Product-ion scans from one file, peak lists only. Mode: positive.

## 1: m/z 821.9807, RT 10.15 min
(54.009,100),
(735.487,87),
(730.531,85),
(779.513,63),
(774.557,57),
(425.216,55),
(686.505,55),
(691.460,53),
(355.283,49),
(736.490,47),
(716.568,41),
(427.260,39),
(130.159,37),
(731.535,35),
(775.481,31),
(799.967,30),
(617.388,30),
(819.507,30),
(311.257,29),
(777.954,29),
(377.267,28),
(802.448,28),
(780.452,28),
(573.359,27),
(818.583,27),
(692.463,27),
(800.470,26),
(821.981,26)

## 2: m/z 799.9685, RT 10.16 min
(799.972,100),
(255.234,18)

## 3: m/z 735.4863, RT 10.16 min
(735.487,100),
(691.460,79),
(730.531,78),
(54.010,74),
(686.504,63),
(425.216,46),
(355.283,44),
(573.360,42),
(427.259,35),
(617.388,34),
(692.463,34),
(731.533,34),
(130.159,30),
(529.334,29),
(485.309,27),
(713.503,25),
(600.416,25),
(311.257,24),
(687.505,23),
(647.432,22),
(669.475,22),
(661.413,22),
(601.422,21),
(612.431,21),
(642.478,20),
(377.267,20),
(619.437,19),
(441.282,19)

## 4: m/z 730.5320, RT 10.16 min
(730.532,100),
(255.233,62),
(713.508,9),
(227.201,6)

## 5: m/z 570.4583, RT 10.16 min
(570.453,100),
(371.230,55)

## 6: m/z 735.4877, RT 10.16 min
(735.491,100)

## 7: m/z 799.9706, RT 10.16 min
(637.270,100),
(653.266,55),
(638.273,38),
(654.268,21),
(717.318,19),
(659.252,16),
(639.279,16),
(655.278,16),
(671.275,13),
(735.490,11),
(691.464,11),
(573.310,9),
(730.535,9),
(54.009,9),
(686.508,9),
(718.321,8),
(555.296,7),
(716.571,7),
(660.255,7),
(779.516,7),
(774.559,6),
(425.217,6),
(672.278,5),
(355.284,5),
(656.281,5),
(595.288,4),
(615.284,4),
(692.466,4)

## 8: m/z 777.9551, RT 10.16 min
(777.954,100)

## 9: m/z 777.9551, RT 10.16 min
(777.957,100),
(255.233,19)

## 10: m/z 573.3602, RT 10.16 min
(573.363,100),
(515.355,4),
(313.274,3)

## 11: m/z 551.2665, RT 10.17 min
(551.269,100)

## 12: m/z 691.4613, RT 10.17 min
(691.462,100)
